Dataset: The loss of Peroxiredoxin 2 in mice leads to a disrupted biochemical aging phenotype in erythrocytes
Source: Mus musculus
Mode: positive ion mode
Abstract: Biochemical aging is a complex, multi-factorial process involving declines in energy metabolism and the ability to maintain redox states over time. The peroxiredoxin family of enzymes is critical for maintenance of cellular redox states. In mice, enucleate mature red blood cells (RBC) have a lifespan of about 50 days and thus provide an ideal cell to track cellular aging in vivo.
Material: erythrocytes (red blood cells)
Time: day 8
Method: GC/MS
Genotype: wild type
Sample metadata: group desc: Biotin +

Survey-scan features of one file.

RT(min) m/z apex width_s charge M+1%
11.91 96.3 7.1e4 2 - -
11.93 315.1 1.8e5 1 1 22
11.93 133.1 1.5e5 2 - -
11.93 387.3 1.5e5 1 1 41
11.93 72.0 1.5e5 2 - -
11.93 225.2 1.1e5 1 - -
11.93 193.1 8.5e4 1 - -
11.93 217.1 7.7e4 2 - -
11.93 227.1 7.3e4 1 - -
11.93 131.1 6.9e4 2 - -
11.93 341.2 6.8e4 1 - -
11.93 268.2 6.3e4 1 - -
11.93 297.1 2.5e5 1 - -
11.93 74.1 1.7e5 2 - -
11.93 210.5 1.1e5 1 - -
11.93 253.1 7.3e4 1 - -
11.93 313.3 6.9e4 1 - -
11.93 226.2 6.8e4 1 - -
11.93 206.6 1.2e5 1 - -
11.93 190.7 6.4e4 2 - -
11.94 205.9 9.4e4 2 - -
11.95 57.2 7.7e4 1 - -
11.95 56.1 8.9e4 1 - -
11.95 55.2 6.0e4 3 - -
11.98 206.3 9.2e4 2 - -
12.00 297.4 6.1e4 2 - -
12.00 132.3 6.1e4 2 - -
12.01 315.2 2.5e5 1 1 22
12.01 296.7 7.2e4 2 - -
12.01 135.2 6.3e4 1 - -
12.01 398.4 6.2e4 1 - -
12.01 422.0 6.0e4 1 - -
12.01 243.2 1.9e5 1 1 29
12.01 343.1 1.6e5 1 1 33
12.01 71.9 1.3e5 3 - -
12.01 226.4 1.0e5 1 - -
12.01 317.1 9.0e4 1 - -
12.01 205.2 8.9e4 2 - -
12.01 212.1 8.2e4 1 - -
12.01 255.2 8.1e4 2 - -
12.01 204.3 8.0e4 2 - -
12.01 341.0 7.0e4 2 - -
12.01 143.0 6.6e4 1 - -
12.01 318.2 6.5e4 1 - -
12.01 305.3 6.3e4 1 - -
12.01 270.2 6.2e4 1 - -
12.02 211.1 2.8e5 1 - -
12.02 242.2 1.2e5 1 - -
12.02 146.3 1.2e5 2 - -
12.02 217.3 1.1e5 2 - -
12.02 218.1 6.3e4 1 - -
12.02 313.2 6.2e4 1 - -
12.02 59.2 6.1e4 2 - -
12.02 190.3 8.1e4 1 - -
12.02 239.3 7.6e4 1 - -
12.03 206.7 2.1e5 2 - -
12.03 209.1 1.1e5 10 - -
12.03 93.1 8.6e4 3 - -
12.04 129.4 7.9e4 2 - -
12.04 91.2 6.8e4 2 - -
12.04 67.1 2.0e5 2 - -
12.04 81.1 2.0e5 1 - -
12.04 79.0 1.2e5 1 - -
12.04 68.2 1.1e5 2 - -
12.04 337.4 9.2e4 1 - -
12.04 150.2 8.3e4 1 - -
12.06 69.1 1.7e5 2 - -
12.06 145.1 1.4e5 2 - -
12.06 97.1 1.0e5 1 - -
12.06 221.3 7.9e4 1 - -
12.06 57.1 7.3e4 1 - -
12.06 55.1 2.6e5 1 - -
12.06 69.2 2.0e5 2 - -
12.06 72.2 1.5e5 2 - -
12.06 95.1 1.2e5 2 - -
12.06 82.9 1.2e5 1 - -
12.06 116.1 1.1e5 1 - -
12.06 145.3 1.1e5 3 - -
12.06 82.0 1.0e5 1 - -
12.06 71.2 9.0e4 2 - -
12.06 84.1 8.7e4 2 - -
12.06 132.1 8.7e4 1 - -
12.06 98.2 7.9e4 2 - -
12.06 338.4 7.0e4 1 - -
12.06 56.1 6.9e4 1 - -
12.06 53.4 6.7e4 2 - -
12.07 96.2 1.8e5 1 - -
12.07 54.1 8.5e4 1 - -
12.10 205.3 6.3e4 5 - -
12.10 77.3 7.4e4 2 - -
12.12 192.3 6.2e4 1 - -
12.14 148.2 1.0e5 4 - -
12.14 387.2 7.1e4 1 - -
12.15 217.2 1.1e5 2 - -
12.15 316.8 7.2e4 1 - -
12.15 116.4 2.3e5 2 - -
12.15 299.1 2.1e5 2 - -
12.15 315.1 1.8e5 1 1 25
12.15 72.0 1.2e5 2 - -
12.15 300.1 8.8e4 2 - -
